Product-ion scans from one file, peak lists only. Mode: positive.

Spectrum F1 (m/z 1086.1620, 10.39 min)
239.0950  100
788.8833  92
534.9684  78
876.9550  31
299.0610  28
149.0446  27
681.2037  23
167.0555  23
474.9999  23
802.9290  21
344.9737  21
668.9534  21
221.0837  19
85.9680  18
137.1289  17
130.8575  16
133.8850  15

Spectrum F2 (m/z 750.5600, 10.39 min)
88.1122  100

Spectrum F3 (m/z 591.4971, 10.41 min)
591.4961  100
113.6557  4
126.6683  3
77.7629  3
131.0025  3
79.2752  3
60.5316  3

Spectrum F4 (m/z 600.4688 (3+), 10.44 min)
404.8474  100
386.8371  30
415.2540  25
133.0856  20
600.4736  12
177.1122  5

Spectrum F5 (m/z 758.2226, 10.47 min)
299.0620  100
359.0278  42
415.0365  39
429.0872  31
355.0694  31
281.0516  24
239.0948  21
149.0452  19
503.1071  18
221.0847  18
73.0469  18
225.0431  17
167.0556  8
341.0192  7
367.6553  5
273.0406  5

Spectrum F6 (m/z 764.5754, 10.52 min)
102.1278  100
496.9077  5
469.7329  5
575.5178  4
189.9837  4

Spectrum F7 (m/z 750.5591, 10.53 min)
88.1122  100

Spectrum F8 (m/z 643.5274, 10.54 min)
643.5276  100
245.2775  3
89.0599  2
449.0138  2
204.0870  2
128.1173  2
170.0387  2
497.1120  2

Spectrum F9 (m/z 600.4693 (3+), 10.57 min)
404.8475  100
415.2544  45
386.8381  33
133.0860  23
177.1120  10
600.4744  5
1440.1481  5
1664.2883  4
284.8881  4

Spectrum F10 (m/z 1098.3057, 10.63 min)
996.0172  100
460.7348  99
553.1153  89
433.5311  84
375.1372  84
158.8243  82
80.8952  80
221.0284  68

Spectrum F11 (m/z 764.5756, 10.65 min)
102.1279  100
542.4340  7
438.1599  6
316.1998  5
589.0557  5
244.8202  5
61.9609  4

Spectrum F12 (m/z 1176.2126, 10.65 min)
876.9657  100
788.8837  79
239.0952  63
149.0452  50
668.9564  49
221.0853  47
608.9901  44
460.9498  43
534.9686  28
742.9680  27
802.9388  26
359.0287  25
965.0204  23
299.0623  19
594.9311  17
355.0717  16
687.7662  14
418.9933  14
91.0575  13
225.0405  12

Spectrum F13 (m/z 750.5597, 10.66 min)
88.1122  100

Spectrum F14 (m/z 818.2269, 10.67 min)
355.0698  100
299.0623  36
239.0952  24
359.0269  12
281.0511  11
415.0321  9
149.0444  9
285.0085  9
196.8531  6
149.9045  6
341.0139  5
84.0262  5
73.0471  5
212.9694  5
170.9172  5

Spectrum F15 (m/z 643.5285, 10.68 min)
643.5276  100
178.9514  6
59.0497  5
84.9516  5
125.0916  5

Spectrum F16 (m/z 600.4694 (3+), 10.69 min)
404.8474  100
415.2542  45
386.8386  25
133.0858  16
177.1125  6
600.4745  5
1074.3192  4
828.1436  4

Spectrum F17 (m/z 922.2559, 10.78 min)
237.0792  100

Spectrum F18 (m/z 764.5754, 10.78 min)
102.1278  100
461.8717  4

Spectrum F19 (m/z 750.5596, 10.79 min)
88.1122  100

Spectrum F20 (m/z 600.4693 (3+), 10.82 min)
404.8477  100
386.8371  30
415.2549  25
133.0859  20
177.1119  12
600.4698  11

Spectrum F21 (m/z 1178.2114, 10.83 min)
790.8841  100
878.9589  59
239.0953  57
149.0449  42
400.9826  37
744.9635  35
418.9987  35
269.7372  31
728.9252  31
563.5543  30
538.4553  29
853.0867  29
243.1626  27

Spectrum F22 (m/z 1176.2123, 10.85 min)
788.8902  100
239.0944  73
876.9585  73
802.9344  50
534.9680  47
668.9548  44
742.9709  44
149.0453  38
460.9512  38
167.0556  34
475.0020  30
221.0850  19
608.9914  19
299.0617  18
594.9405  17
359.0281  16
418.9954  15
225.0436  11
965.0278  11
654.8917  10
417.6833  10
728.9131  10
128.9855  9
928.6159  9
585.3895  9
356.8118  8
435.3759  8
424.4874  8
118.1063  7

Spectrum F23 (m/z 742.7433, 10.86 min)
528.7789  100
546.7850  47
510.7674  23
59.0495  16
426.8303  14
282.0505  11
359.1232  10
444.3176  10
463.8177  10
95.9902  9
55.0774  8

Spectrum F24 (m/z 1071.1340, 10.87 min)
239.0952  100
149.0449  85
496.2148  72
656.9060  68
140.8321  62
435.9697  61
536.9676  59
263.9702  58
429.4158  54

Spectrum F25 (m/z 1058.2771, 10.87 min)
355.0695  100
356.0722  31
671.4977  29
285.0066  29
977.8568  28
357.0656  28
999.7467  25
264.8912  23
543.8289  23
301.0590  22
413.9552  21
464.7214  21
108.1475  19

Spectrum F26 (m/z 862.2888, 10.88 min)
237.0795  100
311.0991  7

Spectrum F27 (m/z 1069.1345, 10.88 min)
876.9543  100
383.0643  70
714.8628  69
96.1169  67
810.3828  66
889.1899  65
359.0268  65
200.2543  60
389.1400  59
383.7706  59
185.7793  52

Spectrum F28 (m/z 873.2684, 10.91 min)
558.4175  100
105.9824  78
75.0285  77
102.0786  74

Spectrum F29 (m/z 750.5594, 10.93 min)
88.1122  100

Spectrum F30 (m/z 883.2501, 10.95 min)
69.0450  100
575.3470  5

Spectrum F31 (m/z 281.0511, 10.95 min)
281.0509  100
239.0949  43
221.0843  18
265.0190  9
266.9970  6
150.0256  3
73.0457  3
151.0269  2
239.0727  2

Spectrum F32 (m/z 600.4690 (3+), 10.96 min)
404.8476  100
386.8366  31
415.2558  30
133.0856  15
284.8900  10
177.1125  6
600.4677  6

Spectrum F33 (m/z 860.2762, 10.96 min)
691.9288  100
201.0768  86
92.0981  82
84.9530  64

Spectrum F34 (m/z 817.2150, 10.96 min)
741.2717  100
226.8298  89
338.0047  88
134.4653  78
65.1066  75
91.3752  75
81.2784  70
60.3682  70
68.3299  61

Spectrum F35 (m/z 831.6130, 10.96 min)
355.0701  100
299.0618  41
239.0950  23
221.0845  16
359.0288  15
415.0371  13
281.0511  13
73.0468  12
149.0450  12
225.0430  10
429.0888  9
285.0096  9
341.0180  6
167.0556  5

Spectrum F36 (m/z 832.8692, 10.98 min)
355.0700  100
299.0617  41
356.0705  35
239.0949  26
221.0844  20
73.0468  16
281.0509  15
359.0289  15
149.0450  13
415.0371  13
300.0623  11
285.0097  11
225.0429  10
429.0891  8
341.0173  6
167.0555  6
416.0374  5
360.0290  5
240.0954  4

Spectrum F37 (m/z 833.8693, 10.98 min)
355.0701  100
356.0707  65
299.0618  51
357.0681  39
239.0951  32
221.0845  25
73.0468  25
149.0450  21
300.0624  20
281.0511  19
359.0287  16
225.0431  13
285.0097  13
301.0594  12
415.0371  12
360.0287  11
240.0957  10
416.0372  9
282.0520  8
167.0555  8
429.0892  8
222.0849  7
417.0345  7
430.0888  6
341.0175  6
286.0100  6
361.0270  6
91.0574  6
241.0921  5
226.0438  4
342.0184  4

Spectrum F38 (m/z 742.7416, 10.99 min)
528.7781  100
546.7873  66
510.7658  36
600.9670  11
161.1583  9
101.1309  8
95.0255  8

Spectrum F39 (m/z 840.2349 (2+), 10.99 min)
359.0645  100
546.7872  59
587.9792  33
635.1891  32
357.0697  30
986.5088  30
931.5298  29
360.0697  29
594.0354  28
445.0984  25
274.7552  21
198.0379  19
171.8129  18
154.9330  18
147.2129  17
160.0029  16

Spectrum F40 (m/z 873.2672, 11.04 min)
541.4688  100
358.0580  86
483.7352  83
92.9524  83
315.8907  80
204.0126  80
264.0937  75
98.0799  69
770.5034  66
136.9798  65

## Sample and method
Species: Homo sapiens
MS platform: Thermo Q Exactive Orbitrap
Material: LNCaP AI cells
Extract: butanol-methanol (1:1)
Method: positive polarity, reversed-phase C18
This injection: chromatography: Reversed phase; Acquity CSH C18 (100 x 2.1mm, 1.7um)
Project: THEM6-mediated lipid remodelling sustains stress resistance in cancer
